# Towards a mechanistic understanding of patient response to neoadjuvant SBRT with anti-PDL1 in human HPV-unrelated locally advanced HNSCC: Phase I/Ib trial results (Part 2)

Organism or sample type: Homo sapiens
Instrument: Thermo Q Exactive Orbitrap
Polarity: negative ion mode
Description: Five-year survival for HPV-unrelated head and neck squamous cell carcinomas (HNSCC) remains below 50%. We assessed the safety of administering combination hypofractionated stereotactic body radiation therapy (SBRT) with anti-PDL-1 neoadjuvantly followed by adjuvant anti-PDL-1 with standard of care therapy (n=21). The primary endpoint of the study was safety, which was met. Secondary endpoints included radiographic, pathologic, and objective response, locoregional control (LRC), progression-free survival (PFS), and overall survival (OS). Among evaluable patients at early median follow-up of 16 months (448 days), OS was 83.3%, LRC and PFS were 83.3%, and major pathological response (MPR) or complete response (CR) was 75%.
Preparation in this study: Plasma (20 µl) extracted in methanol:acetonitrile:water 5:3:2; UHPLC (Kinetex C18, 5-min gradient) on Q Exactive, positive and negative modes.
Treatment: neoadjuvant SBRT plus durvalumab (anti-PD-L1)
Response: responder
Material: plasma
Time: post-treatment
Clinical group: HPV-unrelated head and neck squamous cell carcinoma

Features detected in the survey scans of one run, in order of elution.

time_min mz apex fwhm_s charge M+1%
3.78 788.546 6.9e4 3 1 44
3.78 156.943 6.9e4 3 - -
3.78 776.545 6.4e4 3 1 45
3.78 84.008 6.2e4 2 - -
3.78 275.055 6.1e4 3 - -
3.78 104.952 6.1e4 1 - -
3.78 885.550 6.0e4 2 1 51
3.78 452.278 5.8e4 2 - -
3.78 137.023 5.6e4 2 - -
3.78 871.692 5.4e4 2 1 68
3.78 232.924 4.5e4 2 - -
3.78 790.562 4.5e4 2 - -
3.78 852.575 4.4e4 2 - -
3.78 687.541 4.1e4 2 - -
3.78 476.278 4.1e4 2 - -
3.78 775.597 4.0e4 2 - -
3.78 745.551 3.8e4 3 - -
3.78 588.330 3.7e4 2 - -
3.78 500.279 3.6e4 1 - -
3.78 552.331 3.5e4 3 - -
3.78 759.566 3.5e4 2 - -
3.78 855.661 3.3e4 2 - -
3.78 504.309 3.1e4 2 - -
3.78 102.018 2.7e4 3 - -
3.78 540.367 2.7e4 1 - -
3.78 342.000 2.6e4 2 - -
3.78 800.546 2.5e4 2 - -
3.78 138.018 2.4e4 10 - -
3.78 229.108 2.4e4 6 - -
3.78 787.597 2.4e4 2 - -
3.78 174.886 2.3e4 3 - -
3.78 219.088 2.2e4 3 - -
3.78 231.087 2.0e4 3 - -
3.78 188.971 2.4e5 2 - -
3.78 173.082 2.4e5 3 - -
3.78 163.061 2.3e5 2 - -
3.78 146.071 2.3e5 3 - -
3.78 136.050 2.3e5 3 - -
3.78 72.992 2.1e5 3 - -
3.78 108.055 2.1e5 2 - -
3.78 148.050 2.0e5 3 - -
3.78 150.066 2.0e5 3 - -
3.78 135.066 2.0e5 1 - -
3.78 172.062 2.0e5 2 - -
3.78 144.056 2.0e5 3 1 17
3.78 134.071 2.0e5 2 - -
3.78 162.077 1.9e5 2 - -
3.78 274.879 1.7e5 1 - -
3.78 138.066 1.7e5 2 - -
3.78 213.089 1.7e5 2 - -
3.78 160.910 1.6e5 1 - -
3.78 175.062 1.6e5 2 - -
3.78 200.093 1.5e5 2 - -
3.78 225.089 1.4e5 2 - -
3.78 100.003 1.4e5 2 - -
3.78 177.077 1.4e5 2 - -
3.78 96.055 1.3e5 2 - -
3.78 198.078 1.3e5 2 - -
3.78 160.934 1.3e5 2 - -
3.78 133.039 1.3e5 2 - -
3.78 295.807 1.2e5 2 - -
3.78 174.078 1.2e5 2 - -
3.78 215.104 1.2e5 1 - -
3.78 201.089 1.1e5 2 - -
3.78 149.082 1.1e5 1 - -
3.78 234.975 1.1e5 1 - -
3.78 253.809 1.1e5 3 - -
3.78 192.911 1.1e5 1 - -
3.78 165.018 1.0e5 3 - -
3.78 252.100 1.0e5 3 - -
3.78 165.077 1.0e5 2 - -
3.78 227.105 1.0e5 2 - -
3.78 189.077 1.0e5 2 - -
3.78 149.046 1.0e5 3 - -
3.78 188.093 9.9e4 2 - -
3.78 119.060 9.9e4 17 - -
3.78 210.930 9.8e4 1 - -
3.78 162.066 9.7e4 3 - -
3.78 201.025 9.4e4 2 - -
3.78 160.062 9.3e4 2 - -
3.78 216.089 8.9e4 1 - -
3.78 237.089 8.8e4 3 - -
3.78 211.921 8.7e4 3 - -
3.78 240.100 8.7e4 1 - -
3.78 81.044 8.2e4 3 - -
3.78 185.082 8.1e4 3 - -
3.78 212.094 8.1e4 2 - -
3.78 190.073 7.9e4 2 - -
3.78 142.040 7.8e4 2 - -
3.78 201.112 7.8e4 2 - -
3.78 137.082 7.5e4 2 - -
3.78 202.073 7.5e4 2 - -
3.78 94.040 7.5e4 2 - -
3.78 161.046 7.5e4 3 - -
3.78 184.062 7.4e4 2 - -
3.78 183.067 7.3e4 3 - -
3.78 156.056 7.1e4 3 - -
3.78 239.105 7.1e4 3 - -
3.78 214.109 7.0e4 2 - -
3.78 158.046 6.8e4 3 - -
3.78 187.073 6.1e4 2 - -
3.78 80.024 6.1e4 2 - -
3.78 248.973 5.9e4 1 - -
3.78 203.092 5.8e4 6 - -
3.78 139.050 5.8e4 3 - -
3.78 204.088 5.8e4 2 - -
3.78 199.073 5.7e4 2 - -
3.78 191.093 5.7e4 3 - -
3.78 176.093 5.2e4 2 - -
3.78 540.331 5.1e4 5 - -
3.78 164.082 5.1e4 3 - -
3.78 171.946 5.0e4 2 - -
3.78 178.061 4.9e4 3 - -
3.78 175.098 4.9e4 2 - -
3.78 243.100 4.7e4 3 - -
3.78 554.346 4.6e4 3 - -
3.78 218.104 4.3e4 3 - -
3.78 151.061 4.3e4 3 - -
3.78 152.045 4.0e4 4 - -
3.78 290.776 3.9e4 3 - -
3.78 482.254 3.9e4 2 - -
3.78 122.071 3.8e4 2 - -
3.78 179.056 3.8e4 3 - -
3.78 227.201 3.5e4 10 - -
3.78 215.092 3.5e4 2 - -
3.78 526.351 3.3e4 2 - -
3.78 199.097 3.2e4 2 - -
3.78 231.937 3.1e4 2 - -
3.78 152.082 3.0e4 3 - -
3.78 288.998 2.9e4 3 - -
3.78 110.071 2.8e4 2 - -
3.78 221.082 2.8e4 1 - -
3.78 176.082 2.8e4 3 - -
3.78 180.077 2.7e4 3 - -
3.78 279.233 2.0e4 6 - -
3.79 200.892 2.2e5 2 - -
3.79 105.044 2.0e5 28 - -
3.79 197.901 1.4e5 2 - -
3.79 241.144 1.2e5 2 - -
3.79 174.953 9.2e4 4 - -
3.79 131.070 7.3e4 3 - -
3.79 240.160 6.5e4 2 - -
3.79 158.071 5.8e4 3 - -
3.79 229.144 5.7e4 2 - -
3.79 215.128 5.7e4 2 - -
3.79 281.249 5.6e4 8 - -
3.79 354.852 5.5e4 1 - -
3.79 93.044 4.8e4 3 - -
3.79 185.117 4.7e4 4 - -
3.79 201.892 4.5e4 2 - -
3.79 212.926 4.4e4 2 - -
3.79 227.128 3.1e4 2 - -
3.79 205.123 2.8e4 5 - -
3.79 359.171 2.7e4 5 - -
3.79 253.217 2.6e4 7 - -
3.79 151.039 2.4e4 5 - -
3.79 137.071 2.2e4 5 - -
3.79 243.124 1.9e4 5 - -
3.79 257.139 1.9e4 5 - -
3.79 245.139 1.9e4 6 - -
3.79 242.176 1.9e5 2 - -
3.79 243.160 1.2e5 2 - -
3.79 171.102 1.1e5 3 - -
3.79 173.117 1.1e5 4 - -
3.79 73.028 1.0e5 11 - -
3.79 180.940 8.0e4 2 - -
3.79 231.123 6.9e4 8 - -
3.79 290.903 5.0e4 3 - -
3.79 397.150 4.7e4 5 - -
3.79 257.176 3.6e4 3 - -
3.79 273.171 3.1e4 4 - -
3.79 199.133 2.9e4 4 - -
3.79 169.086 2.7e4 7 - -
3.79 237.915 2.1e4 3 - -
3.79 156.000 1.9e4 11 - -
3.79 136.990 1.6e4 3 - -
3.80 131.035 1.0e5 2 - -
3.80 283.191 1.0e5 2 - -
3.80 282.207 8.2e4 2 - -
3.80 221.121 8.0e4 13 - -
3.80 964.592 5.1e4 2 - -
3.80 166.061 4.7e4 3 - -
3.80 285.207 4.2e4 3 - -
3.80 215.165 3.9e4 4 - -
3.80 88.039 2.9e4 3 - -
3.80 138.030 2.9e4 2 - -
3.80 381.155 2.4e4 6 - -
3.80 526.315 2.2e4 5 - -
3.80 301.202 2.2e4 3 - -
3.81 347.003 1.3e5 11 - -
3.81 201.149 4.8e4 5 - -
3.81 112.936 4.1e4 3 - -
3.81 98.954 4.0e4 3 - -
3.81 156.996 3.9e4 4 - -
3.81 172.997 3.5e4 6 - -
3.81 236.916 1.4e5 4 - -
3.81 187.133 9.3e4 4 - -
3.81 164.888 5.4e4 5 - -
3.81 256.236 4.6e4 12 - -
3.81 161.889 3.3e4 4 - -
